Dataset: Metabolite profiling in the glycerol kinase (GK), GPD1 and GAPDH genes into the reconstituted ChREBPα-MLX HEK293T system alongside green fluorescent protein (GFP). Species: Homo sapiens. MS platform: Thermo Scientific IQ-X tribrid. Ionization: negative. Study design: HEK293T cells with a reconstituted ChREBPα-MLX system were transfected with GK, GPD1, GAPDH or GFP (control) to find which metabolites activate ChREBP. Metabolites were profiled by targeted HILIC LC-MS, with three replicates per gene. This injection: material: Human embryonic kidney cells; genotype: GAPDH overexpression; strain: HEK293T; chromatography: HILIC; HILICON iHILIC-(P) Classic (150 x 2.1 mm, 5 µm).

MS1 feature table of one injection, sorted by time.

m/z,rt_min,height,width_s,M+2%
116.035,6.21,1.6e5,13,-
247.040,6.21,1.6e5,7,-
129.056,6.21,1.5e5,13,-
209.067,6.21,1.5e5,7,-
94.925,6.21,1.4e5,13,-
178.051,6.21,1.2e5,18,-
288.778,6.21,1.2e5,12,-
88.004,6.21,1.2e5,13,-
126.905,6.21,1.0e5,12,-
258.056,6.21,9.7e4,7,-
248.973,6.21,9.4e4,10,-
196.028,6.21,9.3e4,7,-
76.970,6.21,8.2e4,13,-
85.029,6.21,7.7e4,10,-
164.012,6.21,7.5e4,22,-
217.017,6.21,7.4e4,10,-
212.069,6.21,7.4e4,10,-
205.052,6.21,6.8e4,9,-
98.025,6.21,5.8e4,12,-
115.040,6.21,5.6e4,13,-
217.020,6.21,5.2e4,10,-
240.088,6.21,5.2e4,10,-
189.077,6.21,4.9e4,13,-
125.024,6.21,4.9e4,13,-
254.080,6.21,4.8e4,6,-
262.061,6.21,4.5e4,12,-
237.091,6.21,4.5e4,12,-
397.115,6.21,4.4e4,6,-
320.110,6.21,4.3e4,6,-
135.895,6.21,4.2e4,10,-
73.029,6.21,4.2e4,12,-
170.997,6.21,4.1e4,22,-
290.775,6.21,3.9e4,12,-
217.108,6.21,3.8e4,9,-
189.052,6.21,3.7e4,7,-
99.045,6.21,3.6e4,12,-
282.084,6.21,3.4e4,10,-
95.014,6.21,3.3e4,10,-
104.035,6.21,3.1e4,10,-
269.088,6.21,2.7e4,7,-
151.026,6.21,2.6e4,22,-
229.072,6.21,2.5e4,13,-
176.843,6.21,2.4e4,10,-
215.869,6.21,2.3e4,9,-
263.113,6.21,1.9e4,12,-
172.061,6.21,1.8e4,10,-
187.042,6.21,1.8e4,7,-
80.965,6.21,1.8e4,15,-
153.030,6.21,1.7e4,27,-
190.054,6.21,1.7e4,15,-
259.082,6.21,1.6e4,12,-
83.014,6.21,1.6e4,10,-
264.059,6.21,1.5e4,13,-
191.056,6.21,1.4e4,10,-
184.098,6.21,1.4e4,6,-
362.969,6.21,1.4e4,6,-
126.056,6.21,1.4e4,13,-
139.015,6.21,1.3e4,12,-
110.899,6.23,2.0e5,13,-
283.030,6.23,1.9e5,10,-
118.051,6.23,1.8e5,18,-
312.999,6.23,1.4e5,6,-
193.013,6.23,1.3e5,7,-
171.077,6.23,1.1e5,9,-
114.031,6.23,1.1e5,7,-
88.040,6.23,1.0e5,13,-
126.998,6.23,8.6e4,12,-
357.049,6.23,6.1e4,7,-
144.066,6.23,5.9e4,10,-
195.010,6.23,5.8e4,7,-
72.993,6.23,5.7e4,7,-
313.023,6.23,5.5e4,4,-
361.007,6.23,5.4e4,12,-
99.009,6.23,5.1e4,6,-
233.047,6.23,4.3e4,4,-
150.033,6.23,4.3e4,12,-
194.996,6.23,4.0e4,4,-
282.033,6.23,3.9e4,18,-
262.075,6.23,3.5e4,6,-
84.009,6.23,3.0e4,13,-
127.051,6.23,2.8e4,12,-
132.900,6.23,2.7e4,15,-
99.926,6.23,2.7e4,9,-
243.088,6.23,2.6e4,9,-
112.015,6.23,2.6e4,10,-
302.066,6.23,2.6e4,12,-
258.021,6.23,2.5e4,6,-
158.034,6.23,2.5e4,6,-
378.152,6.23,2.4e4,7,-
140.010,6.23,2.4e4,7,-
168.989,6.23,2.2e4,13,-
196.065,6.23,2.0e4,12,-
162.023,6.23,2.0e4,4,-
201.124,6.23,1.9e4,9,-
100.971,6.23,1.8e4,10,-
241.145,6.23,1.6e4,9,-
132.038,6.23,1.5e4,13,-
318.010,6.23,1.4e4,10,-
103.003,6.23,1.2e4,13,-
278.056,6.26,1.2e5,6,-
145.062,6.26,1.2e5,9,-
84.045,6.26,8.6e4,7,-
228.099,6.26,7.2e4,6,-
239.004,6.26,6.6e4,9,-
319.006,6.26,5.1e4,13,-
72.943,6.26,4.8e4,15,-
114.020,6.26,4.2e4,16,-
130.889,6.26,3.6e4,10,-
161.056,6.26,2.6e4,6,-
175.061,6.26,2.2e4,9,-
321.003,6.26,2.0e4,7,-
238.007,6.26,1.5e4,7,-
132.030,6.28,9.8e4,9,-
232.094,6.28,5.1e4,10,-
163.840,6.28,3.4e4,10,-
87.973,6.31,3.4e4,10,-
89.970,6.31,2.5e4,10,-
125.946,6.31,2.0e4,10,-
162.041,6.33,1.9e5,6,-
201.088,6.33,5.8e4,8,-
291.066,6.33,5.2e4,15,-
283.068,6.33,5.1e4,8,-
70.946,6.33,4.4e4,10,-
142.973,6.33,4.2e4,10,-
242.115,6.33,3.7e4,7,-
132.946,6.33,3.7e4,18,-
128.892,6.33,3.6e4,13,-
165.837,6.33,3.5e4,13,-
128.040,6.33,2.6e4,15,-
307.115,6.33,2.2e4,7,-
243.062,6.33,2.1e4,5,-
123.949,6.33,1.9e4,10,-
132.886,6.33,1.3e4,10,-
784.150,6.36,1.4e5,6,-
455.097,6.36,2.9e4,8,-
198.954,6.36,2.3e4,12,-
258.109,6.36,1.6e4,6,-
241.094,6.36,1.5e4,6,-
175.072,6.38,7.9e4,8,-
242.080,6.38,1.7e4,6,-
342.119,6.41,1.7e5,8,-
286.912,6.41,5.9e4,12,-
449.189,6.41,4.3e4,6,-
202.072,6.41,2.7e4,9,-
173.082,6.43,2.0e5,5,-
88.004,6.43,1.8e5,6,-
231.098,6.43,1.6e5,6,-
378.097,6.43,1.5e5,6,12
187.061,6.43,1.5e5,6,-
76.970,6.43,1.5e5,9,-
277.032,6.43,1.3e5,5,-
133.052,6.43,1.3e5,24,-
171.006,6.43,1.2e5,8,-
78.959,6.43,1.2e5,6,-
217.072,6.43,1.2e5,4,-
201.077,6.43,1.1e5,6,-
99.009,6.43,1.1e5,6,-
188.067,6.43,1.1e5,6,-
318.976,6.43,9.9e4,6,-
158.082,6.43,9.8e4,6,-
290.088,6.43,9.7e4,9,-
237.124,6.43,9.6e4,6,-
248.973,6.43,9.2e4,30,-
145.051,6.43,9.1e4,6,-
84.045,6.43,9.1e4,6,-
71.014,6.43,9.0e4,6,-
85.004,6.43,8.5e4,6,-
136.892,6.43,8.3e4,6,-
111.009,6.43,8.1e4,6,-
185.057,6.43,8.0e4,6,-
247.082,6.43,7.9e4,9,-
262.062,6.43,7.8e4,6,-
306.076,6.43,7.7e4,6,-
215.056,6.43,7.5e4,6,-
323.079,6.43,7.1e4,6,-
192.034,6.43,7.1e4,6,-
85.029,6.43,7.0e4,6,-
315.119,6.43,6.9e4,6,-
277.086,6.43,6.7e4,6,-
84.009,6.43,6.6e4,8,-
189.077,6.43,6.6e4,6,-
181.029,6.43,6.6e4,8,-
202.083,6.43,6.5e4,6,-
170.082,6.43,5.9e4,6,-
251.077,6.43,5.8e4,4,-
275.054,6.43,5.5e4,6,-
109.041,6.43,5.3e4,6,-
156.030,6.43,5.1e4,6,-
203.092,6.43,5.0e4,8,-
144.066,6.43,4.9e4,9,-
170.997,6.43,4.8e4,6,-
199.061,6.43,4.8e4,6,-
158.046,6.43,4.8e4,6,-
231.087,6.43,4.6e4,6,-
188.093,6.43,4.5e4,6,-
171.041,6.43,4.4e4,6,-
174.077,6.43,4.4e4,8,-
342.131,6.43,4.4e4,8,-
128.072,6.43,4.3e4,6,-
184.061,6.43,4.3e4,6,-
